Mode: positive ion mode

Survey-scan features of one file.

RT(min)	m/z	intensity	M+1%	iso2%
4.65	577.118	5.9e1	-	-
4.65	560.127	1.7e1	-	-
4.66	543.147	6.5e1	-	-
4.68	609.132	5.7e1	-	-
4.68	318.160	1.8e1	-	-
4.68	374.979	1.4e1	-	-
4.70	102.018	1.8e1	-	-
4.70	111.988	1.6e1	-	-
4.72	112.019	1.3e1	-	-
4.73	451.100	3.6e1	-	-
4.73	102.014	1.5e1	-	-
4.74	832.151	2.3e1	-	-
4.74	831.161	4.9e1	-	-
4.74	698.675	1.1e1	109	-
4.75	100.515	1.2e1	-	-
4.76	480.101	4.4e1	-	-
4.76	158.004	3.4e1	-	-
4.78	115.969	1.5e1	-	-
4.78	110.022	1.5e1	-	-
4.79	130.969	5.1e1	-	-
4.79	596.125	3.7e1	-	-
4.81	111.022	3.9e1	-	-
4.82	463.102	1.8e1	-	-
4.83	374.979	2.9e1	-	-
4.84	147.045	5.5e1	-	-
4.85	678.035	3.9e1	-	-
4.85	211.128	3.5e1	-	-
4.85	806.345	2.9e1	-	-
4.85	839.086	2.2e1	-	-
4.85	1572.274	5.2e1	-	-
4.85	763.114	3.4e1	-	-
4.85	828.098	2.9e1	-	-
4.85	624.233	2.8e1	-	-
4.86	815.139	3.0e1	-	-
4.86	811.087	2.6e1	-	-
4.86	1597.232	2.0e1	-	-
4.87	1594.205	6.1e1	80	-
4.87	1263.216	5.0e1	-	-
4.87	797.602	3.9e1	-	-
4.87	827.064	3.0e1	-	-
4.87	1566.198	3.0e1	-	-
4.87	814.099	2.2e1	-	-
4.88	648.017	3.0e1	-	-
4.88	785.125	3.0e1	-	-
4.88	798.585	2.4e1	-	-
4.88	479.070	2.4e1	-	-
4.88	769.607	1.2e1	-	-
4.89	413.040	3.7e1	41	-
4.89	787.129	2.7e1	-	-
4.90	111.984	1.6e1	-	-
4.90	414.540	1.2e1	-	-
4.90	111.020	3.2e1	-	-
4.90	708.057	2.2e1	-	-
4.90	112.015	1.4e1	-	-
4.91	158.001	3.4e1	-	-
4.91	348.063	3.3e1	-	-
4.92	463.089	5.4e1	-	-
4.93	113.969	4.6e1	-	-
4.93	851.196	3.6e1	-	-
4.93	141.960	3.2e1	-	-
4.95	225.067	2.5e1	-	-
4.96	128.954	4.7e1	-	-
4.96	219.092	2.8e1	-	-
4.96	143.041	1.2e1	-	-
4.96	343.115	1.8e1	-	-
4.96	373.117	1.3e1	-	-
4.97	355.105	5.7e1	-	-
4.97	356.095	1.4e1	-	-
4.98	594.224	3.3e1	-	-
4.98	177.056	2.1e1	-	-
5.00	186.953	3.4e1	-	-
5.02	209.153	4.4e1	-	-
5.02	515.152	2.6e1	-	-
5.03	569.272	6.5e1	-	-
5.03	569.780	5.3e1	-	-
5.03	111.024	3.7e1	-	-
5.03	130.011	1.9e1	-	-
5.03	711.234	1.9e1	-	-
5.03	371.178	1.7e1	-	-
5.04	493.100	3.6e1	-	-
5.04	565.119	2.1e1	-	-
5.04	734.061	1.8e1	-	-
5.05	331.067	4.3e1	19	-
5.07	131.087	2.3e1	-	-
5.07	559.123	3.2e1	-	-
5.10	112.017	1.8e1	-	-
5.11	307.088	4.4e1	-	-
5.11	470.232	3.2e1	-	-
5.11	145.933	1.6e1	-	-
5.11	102.013	1.5e1	-	-
5.13	158.003	4.5e1	-	-
5.14	141.958	3.8e1	-	-
5.14	553.214	1.6e1	-	-
5.15	594.216	3.3e1	-	-
5.16	186.958	3.5e1	-	-
5.16	787.155	3.2e1	-	-
5.16	112.021	1.8e1	-	-
5.16	130.010	1.7e1	-	-
5.17	588.280	4.5e1	-	-
5.18	113.967	5.7e1	-	-
5.18	607.123	3.4e1	-	-
5.18	111.989	1.6e1	-	-
5.19	503.154	4.6e1	-	-
5.19	102.019	1.6e1	-	-
5.20	110.024	1.5e1	-	-
5.21	520.161	2.0e1	-	-
5.21	451.120	1.7e1	-	-
5.22	424.117	1.3e1	-	-
5.23	416.235	4.3e1	-	-
5.24	111.023	3.7e1	-	-
5.24	123.048	3.0e1	-	-
5.24	401.129	3.0e1	-	-
5.25	401.136	3.2e1	-	-
5.26	891.107	6.3e1	-	-
5.28	433.130	3.2e1	-	-
5.28	186.948	1.8e1	-	-
5.28	1352.176	2.8e1	-	-
5.29	592.017	7.4e1	-	-
5.29	1531.144	6.5e1	-	-
5.29	525.082	6.1e1	-	-
5.29	1533.149	1.8e1	-	-
5.29	787.131	1.4e1	-	-
5.30	588.035	7.3e1	-	-
5.30	757.135	6.2e1	46	-
5.30	509.104	2.9e1	-	-
5.30	330.052	2.8e1	-	-
5.30	1501.210	1.5e1	-	-
5.31	830.104	7.2e1	-	-
5.31	955.166	6.0e1	-	-
5.31	289.155	1.3e1	-	-
5.34	141.961	3.7e1	-	-
5.34	465.105	2.1e1	-	-
5.34	800.108	1.6e1	-	-
5.34	137.098	2.9e1	-	-
5.34	102.022	1.3e1	-	-
5.35	182.981	1.1e1	-	-
5.36	195.135	5.0e1	-	-
5.36	993.201	1.9e1	-	-
5.39	341.119	1.8e1	-	-
5.39	112.017	1.6e1	-	-
5.39	115.968	1.4e1	-	-
5.39	836.206	2.8e1	-	-
5.39	130.009	1.9e1	-	-
5.40	128.954	4.3e1	-	-
5.40	867.197	1.5e1	-	-
5.40	145.934	1.4e1	-	-
5.43	111.024	4.7e1	-	-
5.44	775.138	4.9e1	-	-
5.44	520.202	2.6e1	-	-
5.44	112.020	1.8e1	-	-
5.44	685.121	1.2e1	-	-
5.45	681.135	1.3e1	-	-
5.48	186.957	3.3e1	-	-
5.48	159.967	1.3e1	-	-
5.50	509.108	3.0e1	-	-
5.50	833.169	7.5e1	-	-
5.50	111.022	4.7e1	-	-
5.50	209.077	1.3e1	-	-
5.50	171.990	1.3e1	-	-
5.51	141.959	3.6e1	-	-
5.51	969.313	2.4e1	-	-
5.53	671.142	4.9e1	-	-
5.53	761.139	3.6e1	-	-
5.53	514.118	2.0e1	-	-
5.53	821.165	1.3e1	-	-
5.54	711.123	3.2e1	-	-
5.54	156.969	1.2e1	-	-
5.55	285.158	1.7e1	-	-
5.56	715.141	5.4e1	40	-
5.56	102.018	2.0e1	-	-
5.56	557.120	5.1e1	-	-
5.56	715.133	4.9e1	44	-
5.57	666.163	3.4e1	-	-
5.57	635.234	3.3e1	-	-
5.58	613.253	2.4e1	-	-
5.60	186.954	2.7e1	-	-
5.60	110.022	1.9e1	-	-
5.61	128.957	4.5e1	-	-
5.61	742.160	1.5e1	-	-
5.63	115.971	1.4e1	-	-
5.64	169.978	1.5e1	-	-
5.64	145.937	1.4e1	-	-
5.64	494.113	1.3e1	-	-
5.65	128.953	4.7e1	-	-
5.67	771.186	6.6e1	-	-
5.72	711.133	3.3e1	-	-
5.72	112.020	2.7e1	-	-
5.72	768.249	1.8e1	-	-
5.72	671.148	1.5e1	-	-
5.72	773.199	6.4e1	-	-
5.72	141.961	4.0e1	-	-
5.73	110.024	1.5e1	-	-
5.73	171.996	1.1e1	-	-
5.75	111.990	2.3e1	-	-
5.76	115.971	1.3e1	-	-
5.78	128.955	4.9e1	-	-
5.78	130.015	1.8e1	-	-
5.79	143.041	1.2e1	-	-
5.80	186.957	3.4e1	-	-
5.80	112.019	1.6e1	-	-
5.81	169.977	1.8e1	-	-
5.82	1122.739	1.8e1	-	-
5.83	219.098	3.2e1	-	-
5.84	141.963	4.8e1	-	-
5.85	1544.436	1.9e1	-	-
5.86	100.514	1.4e1	-	-
5.86	801.184	1.1e1	-	-
5.87	110.020	2.0e1	-	-
5.87	210.015	1.3e1	-	-
5.89	112.021	2.0e1	-	-
5.89	237.947	6.1e1	-	-
5.89	139.041	5.1e1	-	-
5.89	775.157	3.4e1	-	-
5.89	121.031	2.4e1	-	-
5.90	461.175	2.0e1	-	-
5.94	358.120	2.8e1	-	-
5.94	1706.147	2.2e1	-	-
5.94	1476.670	1.2e1	-	-
5.95	1467.982	3.5e1	-	-
5.95	186.956	2.8e1	-	-
5.95	659.147	1.1e1	-	-
5.97	741.134	2.1e1	-	-
5.97	801.186	2.0e1	-	-
5.98	130.008	2.4e1	-	-
5.98	111.990	1.8e1	-	-
5.98	115.968	1.8e1	-	-
6.00	130.969	5.9e1	-	-
6.00	158.004	3.6e1	-	-
6.00	102.021	2.6e1	-	-
6.00	157.999	3.4e1	-	-
6.01	1123.049	1.9e1	-	-
6.01	154.990	1.6e1	-	-
6.02	422.207	2.1e1	-	-
6.04	631.114	4.2e1	-	-
6.05	469.083	5.7e1	-	-
6.05	775.143	6.1e1	42	-
6.05	700.149	4.9e1	-	-
6.05	599.088	2.3e1	-	-
6.06	997.195	1.6e1	-	-
6.06	641.142	1.1e1	-	-
6.07	186.953	3.7e1	-	-
6.08	130.971	5.5e1	-	-
6.08	111.990	2.6e1	-	-
6.09	827.215	1.9e1	-	-
6.10	761.120	2.4e1	-	-
6.11	128.953	5.4e1	-	-
6.11	112.020	2.4e1	-	-
6.11	1279.064	1.8e1	-	-
6.11	1463.885	1.8e1	-	-
6.11	171.994	1.3e1	-	-
6.11	671.148	4.0e1	-	-
6.12	629.088	6.5e1	25	-
6.12	130.011	2.2e1	-	-
6.13	690.154	5.8e1	-	-
6.14	186.957	3.7e1	-	-
6.14	111.984	2.1e1	-	-
6.15	184.978	1.2e1	-	-
6.16	325.089	1.4e1	-	-
6.18	128.957	4.8e1	-	-
6.18	169.982	1.6e1	-	-
6.18	100.513	1.5e1	-	-
6.22	102.018	1.7e1	-	-
6.23	557.136	6.3e1	-	-
6.23	158.003	4.0e1	-	-
6.23	558.131	3.0e1	-	-
6.26	141.962	4.3e1	-	-
6.26	111.989	2.2e1	-	-
6.27	115.970	2.1e1	-	-
6.28	184.980	1.2e1	-	-
6.29	110.019	1.8e1	-	-
6.31	128.957	5.0e1	-	-
6.32	399.175	7.6e1	-	-
6.32	179.141	6.4e1	17	-
6.32	431.101	4.8e1	-	-
6.32	161.135	4.3e1	-	-
6.32	186.954	3.6e1	-	-
6.33	433.110	1.8e1	-	-
6.33	158.003	3.9e1	-	-
6.33	613.115	3.8e1	-	-
6.33	481.275	2.1e1	-	-
6.35	669.124	6.5e1	-	-
6.35	143.038	1.6e1	-	-
6.37	447.196	5.5e1	-	-
6.37	102.014	1.5e1	-	-
6.38	128.954	5.1e1	-	-
6.38	875.098	1.8e1	-	-
6.39	810.224	6.4e1	-	-
6.40	803.156	6.9e1	-	-
6.40	778.160	5.6e1	56	-
6.40	817.115	4.0e1	-	-
6.40	806.117	2.6e1	-	-
6.40	417.051	2.3e1	-	-
6.40	762.890	1.7e1	-	-
6.40	808.280	1.4e1	-	-
6.40	979.180	1.4e1	-	-
6.41	556.112	4.5e1	-	-
6.41	177.054	4.1e1	-	-
6.41	833.102	3.3e1	-	-
6.41	115.966	1.6e1	-	-
6.41	879.078	1.6e1	-	-
6.44	158.000	3.2e1	-	-
6.44	186.949	4.1e1	-	-
6.44	171.994	1.6e1	-	-
6.45	169.981	1.6e1	-	-
6.46	730.135	2.8e1	-	-
6.46	241.876	1.2e1	-	-
6.47	159.967	1.9e1	-	-
6.48	419.071	7.6e1	-	-
6.48	141.960	3.8e1	-	-
6.48	166.085	2.8e1	-	-
6.48	139.991	1.8e1	-	-
6.52	171.990	1.9e1	-	-
6.52	112.963	1.5e1	-	-
6.54	141.964	3.4e1	-	-
6.56	110.022	2.2e1	-	-
6.57	128.954	5.2e1	-	-
6.57	112.019	2.7e1	-	-
6.58	130.012	2.0e1	-	-
6.61	315.211	2.6e1	-	-
6.61	102.018	1.8e1	-	-
6.61	801.225	1.5e1	-	-
6.62	112.021	2.3e1	-	-
6.63	111.987	2.0e1	-	-
6.64	100.515	1.1e1	-	-
6.65	141.959	3.3e1	-	-
6.65	169.979	2.0e1	-	-
6.68	159.964	1.2e1	-	-
6.71	158.003	4.3e1	-	-
6.71	115.964	1.3e1	-	-
6.71	100.509	1.2e1	-	-
6.71	186.956	4.1e1	-	-
6.72	110.022	3.0e1	-	-
6.72	130.007	1.8e1	-	-
6.73	159.120	1.9e1	-	-
6.75	128.957	5.1e1	-	-
6.76	111.987	2.2e1	-	-
6.80	139.991	1.2e1	-	-
6.81	130.011	2.2e1	-	-
6.82	111.987	2.9e1	-	-
6.82	113.968	6.6e1	-	-
6.85	128.954	6.5e1	-	-
6.85	143.041	1.2e1	-	-
6.87	112.968	1.6e1	-	-
6.87	156.970	1.3e1	-	-
6.88	158.002	4.0e1	-	-
6.89	186.957	3.5e1	-	-
6.89	171.988	1.7e1	-	-
6.91	115.968	2.0e1	-	-
6.92	241.878	1.2e1	-	-
6.97	111.993	2.1e1	-	-
6.97	154.993	1.9e1	-	-
6.98	115.968	1.5e1	-	-
6.98	631.086	1.4e1	-	-
6.99	599.263	6.5e1	-	-
6.99	141.962	3.8e1	-	-
6.99	114.973	1.4e1	-	-
7.00	128.952	5.2e1	-	-
7.01	497.114	5.0e1	-	-
7.01	139.992	1.5e1	-	-
7.03	498.107	1.9e1	-	-
7.04	102.017	1.4e1	-	-
7.05	111.525	1.2e1	-	-
7.06	839.165	2.3e1	-	-
7.06	139.987	1.5e1	-	-
7.08	714.012	3.2e1	-	-
7.09	646.242	2.3e1	-	-
7.09	113.970	5.3e1	-	-
7.09	128.955	4.8e1	-	-
7.09	645.249	4.7e1	-	-
7.11	111.989	2.3e1	-	-
7.14	335.161	1.3e1	-	-
7.15	365.117	5.8e1	-	-
7.15	367.168	4.9e1	-	-
7.15	107.088	1.4e1	-	-
7.15	505.322	7.4e1	-	-
7.15	257.184	6.8e1	-	-
7.15	177.126	6.0e1	-	-
7.15	360.253	4.7e1	-	-
7.15	387.127	3.3e1	-	-
7.15	239.172	2.2e1	-	-
7.16	708.317	4.3e1	-	-
7.16	709.317	3.6e1	-	-
7.16	384.135	3.0e1	-	-
7.16	239.168	2.1e1	-	-
7.16	382.136	2.1e1	-	-
7.16	732.298	1.5e1	-	-
7.17	235.161	5.0e1	-	-
7.17	311.211	4.5e1	-	-
7.17	196.140	4.4e1	-	-
7.17	135.120	3.7e1	-	-
7.17	424.123	2.3e1	-	-
7.17	325.079	1.1e1	-	-
7.18	346.246	4.8e1	-	-
7.18	557.127	3.7e1	-	-
7.21	497.107	4.9e1	-	-
7.21	128.956	4.3e1	-	-
7.21	171.990	1.5e1	-	-
7.21	498.101	1.3e1	-	-
7.23	675.183	2.1e1	-	-
7.26	156.974	1.4e1	-	-
